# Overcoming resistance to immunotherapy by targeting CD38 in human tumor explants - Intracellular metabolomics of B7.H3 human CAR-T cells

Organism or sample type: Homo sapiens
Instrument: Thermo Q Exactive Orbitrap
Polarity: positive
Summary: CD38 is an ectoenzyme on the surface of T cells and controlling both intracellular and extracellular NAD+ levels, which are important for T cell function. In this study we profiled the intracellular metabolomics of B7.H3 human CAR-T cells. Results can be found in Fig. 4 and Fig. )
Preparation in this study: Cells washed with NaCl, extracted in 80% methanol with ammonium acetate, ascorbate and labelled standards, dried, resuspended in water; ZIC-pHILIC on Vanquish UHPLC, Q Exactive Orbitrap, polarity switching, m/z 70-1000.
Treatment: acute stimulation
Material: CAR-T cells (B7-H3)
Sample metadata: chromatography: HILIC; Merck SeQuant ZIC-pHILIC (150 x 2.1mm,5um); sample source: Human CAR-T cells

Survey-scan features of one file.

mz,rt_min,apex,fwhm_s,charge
192.160,2.21,2.5e7,9,1
250.119,2.21,1.4e7,19,1
247.119,2.21,1.0e7,12,1
352.133,2.21,1.0e7,6,1
239.149,2.21,4.9e6,5,-
325.103,2.21,3.4e6,10,1
227.103,2.21,3.3e6,9,-
296.124,2.21,3.0e6,17,1
265.130,2.21,2.7e6,12,1
287.233,2.21,2.5e6,5,-
279.098,2.21,2.4e6,17,-
178.098,2.29,1.2e7,12,1
195.123,2.31,8.1e6,15,1
104.107,2.31,4.9e6,58,1
208.108,2.31,4.7e6,20,1
184.061,2.31,2.7e6,13,1
270.109,2.32,2.8e6,22,-
239.066,2.36,4.5e7,23,-
169.061,2.36,1.3e7,13,1
156.066,2.38,2.7e6,12,-
206.093,2.40,6.5e6,21,1
114.092,2.40,4.8e6,14,1
195.077,2.42,6.8e6,21,1
167.082,2.44,7.5e7,27,1
240.070,2.44,4.9e6,23,1
182.093,2.46,3.4e6,16,1
160.076,2.46,3.2e6,12,1
181.026,2.52,6.8e6,12,1
169.097,2.54,2.0e7,14,1
104.071,2.54,5.6e6,26,1
197.092,2.56,6.6e6,20,1
172.133,2.56,5.0e6,27,1
112.087,2.59,9.9e6,5,-
124.087,2.59,9.0e6,5,1
73.076,2.59,5.8e6,5,-
98.071,2.59,5.3e6,5,-
137.082,2.59,5.1e6,5,-
140.082,2.59,4.9e6,5,-
110.071,2.59,3.3e6,5,-
122.071,2.59,3.3e6,5,-
136.087,2.59,2.8e6,5,-
179.093,2.59,2.6e6,5,-
101.071,2.59,2.5e6,5,-
163.098,2.59,2.5e6,5,-
125.071,2.61,2.8e7,14,1
185.092,2.67,2.2e7,26,1
151.097,2.67,5.2e6,14,1
170.045,2.69,9.8e6,16,1
188.056,2.69,4.0e6,21,-
124.063,2.73,2.9e7,16,1
171.077,2.75,9.4e6,15,1
166.098,2.79,2.9e8,8,-
134.081,2.79,5.2e6,6,-
111.056,2.81,1.2e7,12,-
154.098,2.81,4.8e6,16,1
215.103,2.81,2.9e6,26,1
297.108,2.81,2.5e6,31,1
213.087,2.83,9.4e6,16,-
266.114,2.83,3.5e6,22,1
166.090,2.89,2.6e6,12,-
128.052,2.89,2.5e6,4,-
102.055,2.91,2.1e7,5,1
195.077,2.91,1.1e7,14,1
232.082,2.91,4.3e6,13,-
157.061,2.91,3.4e6,20,-
166.098,2.93,3.7e8,23,1
149.071,2.93,4.3e7,31,1
190.098,2.93,2.4e7,23,1
167.095,2.93,3.6e6,23,-
186.076,2.94,5.8e6,36,1
128.052,2.94,5.6e6,7,1
182.093,2.94,3.9e6,22,-
162.103,2.94,2.8e6,19,-
158.118,2.94,2.6e6,17,1
166.091,2.96,2.6e6,27,-
124.059,2.98,9.7e6,5,1
155.082,3.00,3.5e7,31,1
85.076,3.00,9.9e6,9,-
231.098,3.00,3.1e6,14,1
137.071,3.00,2.8e6,43,-
267.145,3.00,2.6e6,22,-
164.082,3.02,3.7e6,33,-
123.056,3.04,1.8e8,10,1
141.066,3.04,5.1e6,7,-
90.055,3.04,3.8e6,5,-
243.098,3.06,7.1e7,15,1
134.081,3.06,4.0e7,15,1
211.072,3.12,3.1e6,15,1
90.055,3.14,6.1e6,9,-
140.082,3.14,3.8e6,28,1
355.064,3.16,6.5e6,16,-
141.066,3.18,9.9e6,12,1
188.080,3.18,5.9e6,27,1
192.087,3.20,4.3e7,13,1
120.066,3.20,1.9e7,15,1
200.056,3.20,4.4e6,19,1
246.170,3.20,3.9e6,21,-
184.108,3.27,1.3e7,14,1
136.087,3.27,4.3e6,22,-
232.082,3.33,1.2e7,14,1
187.072,3.33,8.2e6,19,1
140.071,3.33,5.6e6,13,1
288.119,3.39,8.3e6,18,1
170.045,3.43,3.2e6,19,1
326.126,3.45,2.6e6,8,1
194.093,3.49,4.6e6,26,1
185.092,3.55,7.4e7,21,1
128.090,3.55,5.0e6,8,-
88.076,3.55,4.4e6,21,1
222.098,3.55,3.8e6,15,1
207.074,3.55,3.6e6,13,1
201.087,3.55,2.7e6,16,1
169.061,3.57,2.2e7,13,1
156.066,3.57,3.0e6,37,-
202.071,3.62,1.4e7,15,-
184.061,3.62,7.6e6,15,1
245.066,3.62,2.7e6,13,1
95.061,3.64,7.0e6,9,1
113.071,3.66,1.1e8,14,1
200.056,3.66,7.9e6,12,1
187.060,3.66,2.8e6,15,1
139.050,3.66,2.5e6,17,1
121.040,3.68,3.5e6,16,1
145.072,3.70,2.5e6,14,-
127.087,3.72,8.8e7,23,1
170.081,3.72,1.5e7,16,1
171.077,3.72,1.2e7,17,1
199.081,3.72,4.8e6,13,1
109.076,3.72,3.8e6,23,-
195.077,3.72,3.6e6,23,-
85.076,3.74,2.8e6,5,-
111.056,3.74,2.5e6,23,-
143.082,3.80,1.9e7,16,1
112.087,3.80,7.4e6,5,-
125.071,3.80,5.8e6,31,-
170.093,3.80,4.0e6,22,-
137.082,3.80,3.2e6,5,-
110.071,3.80,2.5e6,6,-
151.098,3.80,2.5e6,5,-
131.034,3.82,2.6e6,10,1
85.076,3.88,4.3e6,5,-
216.087,3.88,3.1e6,21,1
150.076,3.90,1.0e7,30,-
98.071,3.90,4.2e6,5,-
197.056,3.90,2.5e6,16,1
244.129,3.92,4.1e6,24,1
155.045,3.92,3.5e6,29,1
335.106,3.97,4.5e6,23,1
196.061,3.97,4.3e6,20,1
215.067,3.97,4.1e6,24,-
279.059,4.01,1.4e7,30,1
112.087,4.03,2.0e7,5,-
73.076,4.03,9.3e6,5,-
137.082,4.03,8.4e6,5,-
140.082,4.03,7.7e6,5,-
151.098,4.03,7.1e6,5,-
98.071,4.03,5.9e6,5,-
154.098,4.03,5.3e6,5,-
179.093,4.03,4.3e6,5,-
110.071,4.03,4.3e6,5,-
193.109,4.03,4.2e6,5,-
122.071,4.03,4.0e6,5,-
136.087,4.03,3.7e6,5,-
163.098,4.03,3.6e6,5,-
155.093,4.03,3.5e6,5,-
152.082,4.03,3.4e6,5,-
169.109,4.03,3.4e6,5,-
167.093,4.03,3.2e6,5,-
168.113,4.03,3.1e6,5,-
101.071,4.03,3.1e6,5,-
181.108,4.03,3.1e6,5,-
206.104,4.03,3.0e6,5,-
149.082,4.03,2.9e6,5,-
126.103,4.03,2.9e6,5,-
139.098,4.03,2.9e6,5,-
126.066,4.03,2.9e6,5,-
156.077,4.03,2.9e6,5,-
220.119,4.03,2.8e6,5,-
208.120,4.03,2.8e6,5,-
123.067,4.03,2.8e6,5,-
97.076,4.03,2.8e6,5,-
175.098,4.03,2.7e6,5,-
165.114,4.03,2.7e6,5,-
207.124,4.03,2.7e6,5,-
138.103,4.03,2.7e6,5,-
194.104,4.03,2.4e6,5,-
85.076,4.05,2.8e6,6,-
226.119,4.05,2.5e6,29,-
229.082,4.07,6.7e6,20,1
172.061,4.09,1.1e7,17,1
215.103,4.09,1.0e7,19,-
232.082,4.13,7.6e6,14,1
252.108,4.13,3.9e6,17,1
180.087,4.15,4.6e8,35,-
257.077,4.15,1.1e8,31,1
112.087,4.15,7.0e6,5,-
162.076,4.15,6.8e6,35,-
213.087,4.15,6.3e6,78,-
137.082,4.15,3.9e6,5,-
98.071,4.15,3.1e6,7,-
151.098,4.15,2.6e6,5,-
284.060,4.19,4.5e6,34,1
74.060,4.19,3.2e6,13,-
85.076,4.19,2.5e6,6,-
181.090,4.20,3.1e7,35,1
120.066,4.20,5.9e6,7,1
180.079,4.20,3.5e6,34,-
368.136,4.26,5.3e6,15,1
136.062,4.28,8.2e6,5,-
125.071,4.28,7.7e6,7,-
157.097,4.30,4.0e7,25,1
130.050,4.32,9.0e6,10,-
120.066,4.32,5.3e6,15,-
180.080,4.34,3.0e6,13,-
136.062,4.38,1.8e7,13,-
125.071,4.38,1.1e7,17,-
144.085,4.38,8.7e6,17,1
186.076,4.38,5.8e6,12,1
112.039,4.40,5.9e6,9,1
112.039,4.42,5.8e6,14,1
143.082,4.44,1.4e8,17,-
112.087,4.44,8.3e6,5,1
155.082,4.44,4.8e6,20,1
137.082,4.44,3.6e6,5,-
151.098,4.44,3.0e6,5,-
353.117,4.49,6.7e6,54,1
298.103,4.49,2.7e6,42,-
210.134,4.51,1.9e7,16,1
124.087,4.55,9.7e6,10,1
85.076,4.55,3.5e6,5,-
218.139,4.57,2.4e7,21,1
214.071,4.57,7.0e6,16,-
204.087,4.57,6.8e6,17,1
141.066,4.57,2.8e6,12,1
198.088,4.59,5.9e6,38,1
201.087,4.59,4.3e6,22,1
173.092,4.59,2.8e6,17,1
311.037,4.63,9.4e6,19,1
289.055,4.65,1.0e8,20,1
117.085,4.65,8.2e7,14,1
114.066,4.65,7.5e7,15,1
212.103,4.65,9.8e6,17,-
129.066,4.65,6.0e6,13,1
128.034,4.65,3.4e6,14,-
402.115,4.65,2.7e6,13,1
405.133,4.65,2.5e6,13,1
215.103,4.69,8.7e6,17,1
278.087,4.71,2.8e6,17,1
241.155,4.71,2.5e6,24,1
125.071,4.73,9.5e6,10,-
112.087,4.80,5.4e6,12,1
245.113,4.80,2.9e6,23,1
98.071,4.80,2.7e6,13,-
137.082,4.80,2.5e6,7,-
173.045,4.82,6.8e6,16,1
155.034,4.82,5.2e6,16,1
454.135,4.82,3.8e6,15,1
278.114,4.82,3.3e6,20,1
464.162,4.84,9.7e6,15,1
111.081,4.84,3.9e6,7,-
248.151,4.84,2.7e6,20,1
85.076,4.86,2.9e6,5,-
166.087,4.88,4.7e7,16,1
120.081,4.88,3.3e7,15,1
176.114,4.90,1.4e8,15,-
129.105,4.90,8.1e7,15,-
175.110,4.90,1.2e7,15,-
128.102,4.90,5.8e6,15,-
250.092,4.90,4.9e6,24,1
230.114,4.92,6.5e6,20,1
73.076,4.92,5.1e6,12,-
154.098,4.92,4.5e6,21,1
112.087,5.00,1.2e7,5,-
137.082,5.00,6.1e6,5,-
124.087,5.00,5.1e6,12,-
140.082,5.00,4.9e6,5,-
113.071,5.00,3.7e6,38,-
151.098,5.00,3.6e6,5,-
110.071,5.00,3.3e6,5,-
179.093,5.00,3.0e6,5,-
122.071,5.00,2.9e6,5,-
136.087,5.00,2.8e6,5,-
193.109,5.00,2.8e6,5,-
120.066,5.04,6.6e6,22,-
157.061,5.05,2.0e7,30,1
242.114,5.05,3.0e6,24,-
129.066,5.07,4.6e6,15,1
231.098,5.09,7.9e7,21,1
187.108,5.09,4.5e7,14,1
104.071,5.09,8.4e6,15,1
171.077,5.09,2.9e6,33,1
149.064,5.17,2.6e6,60,-
111.081,5.19,6.7e6,13,1
273.119,5.19,4.1e6,17,1
294.155,5.19,3.3e6,39,1
158.118,5.21,6.1e7,16,1
291.119,5.21,6.7e6,20,1
148.061,5.23,4.8e7,57,-
185.092,5.23,3.7e7,20,1
137.046,5.23,2.9e7,16,1
140.107,5.23,1.1e7,14,1
120.066,5.23,8.6e6,13,-
159.028,5.23,2.7e6,15,-
124.063,5.23,2.5e6,19,-
73.076,5.25,1.2e7,5,-
98.071,5.25,7.6e6,5,-
97.076,5.25,5.2e6,5,-
101.071,5.25,5.0e6,5,-
124.087,5.25,4.1e6,41,-
83.061,5.27,5.5e6,164,-
202.071,5.29,1.5e7,17,-
137.071,5.29,1.4e7,19,1
73.076,5.33,1.3e7,3,-
112.087,5.33,1.1e7,5,-
154.098,5.33,5.9e6,16,1
98.071,5.33,5.8e6,3,-
137.082,5.33,4.0e6,5,-
140.082,5.33,3.7e6,5,-
273.125,5.33,2.8e6,10,1
151.098,5.33,2.7e6,5,-
101.071,5.35,2.8e6,3,-
97.076,5.35,2.7e6,3,-
173.092,5.36,2.7e8,15,1
92.110,5.36,4.0e6,5,-
142.050,5.36,2.6e6,20,-
155.082,5.38,1.3e7,19,1
120.066,5.38,7.4e6,10,-
104.071,5.46,5.5e6,20,-
111.056,5.46,3.8e6,16,1
130.159,5.48,4.5e6,94,-
120.066,5.50,5.9e6,14,-
132.102,5.52,7.0e7,17,1
86.097,5.52,1.4e7,17,1
92.110,5.52,1.1e7,16,-
138.116,5.52,3.1e6,16,-
139.119,5.54,7.2e7,17,1
112.087,5.56,5.6e6,5,-
137.082,5.56,2.9e6,5,-
230.114,5.62,1.2e7,17,1
153.066,5.62,5.7e6,20,1
118.086,5.67,5.3e6,217,-
120.066,5.71,5.6e6,9,-
204.123,5.75,1.9e8,19,1
104.071,5.75,3.9e6,7,-
144.102,5.81,9.7e6,21,1
215.067,5.85,4.4e6,55,-
162.076,5.85,3.1e6,22,-
304.150,5.93,2.6e6,14,1
86.097,5.97,1.6e7,12,1
139.119,5.98,6.4e7,19,1
132.102,5.98,6.1e7,20,1
92.110,5.98,1.4e7,19,-
118.086,6.00,4.2e8,15,1
119.090,6.00,2.4e7,15,1
133.105,6.00,4.1e6,19,-
217.082,6.00,2.5e6,14,1
137.046,6.02,1.1e7,17,-
118.092,6.04,2.8e6,6,-
118.082,6.06,3.2e6,14,-
140.068,6.12,2.5e6,16,-
128.954,6.12,2.5e6,88,-
138.049,6.16,8.4e6,6,-
155.054,6.18,2.4e7,14,1
133.072,6.18,8.8e6,13,1
73.076,6.18,5.0e6,5,-
173.056,6.22,1.2e7,14,1
73.076,6.28,9.8e6,5,-
112.087,6.28,4.7e6,5,-
101.071,6.28,3.5e6,5,-
98.071,6.28,2.8e6,5,-
97.076,6.28,2.7e6,5,-
150.059,6.32,2.0e7,20,1
188.071,6.32,6.9e6,19,1
205.097,6.32,6.2e6,19,1
133.032,6.32,4.6e6,21,1
102.055,6.35,3.7e6,12,-
203.103,6.37,9.5e7,15,1
156.072,6.37,6.9e7,13,1
138.049,6.37,2.2e7,13,-
184.108,6.37,8.3e6,23,1
109.064,6.37,3.4e6,20,-
155.069,6.37,3.0e6,20,-
125.071,6.39,1.3e7,23,1
120.066,6.39,4.2e6,6,-
142.098,6.41,9.9e6,22,1
167.082,6.43,7.9e6,20,1
172.108,6.47,1.0e7,18,1
102.055,6.47,5.0e6,24,1
120.066,6.47,4.2e6,21,-
141.066,6.47,3.2e6,6,-
119.082,6.47,2.5e6,11,-
146.118,6.49,1.3e7,9,1
112.051,6.55,2.6e6,15,-
159.077,6.59,6.6e6,15,1
90.055,6.59,2.9e6,24,-
141.066,6.61,8.1e6,8,1
119.082,6.69,3.9e6,22,1
166.108,6.71,6.4e6,13,1
248.151,6.71,2.8e6,18,-
166.098,6.73,9.8e6,17,-
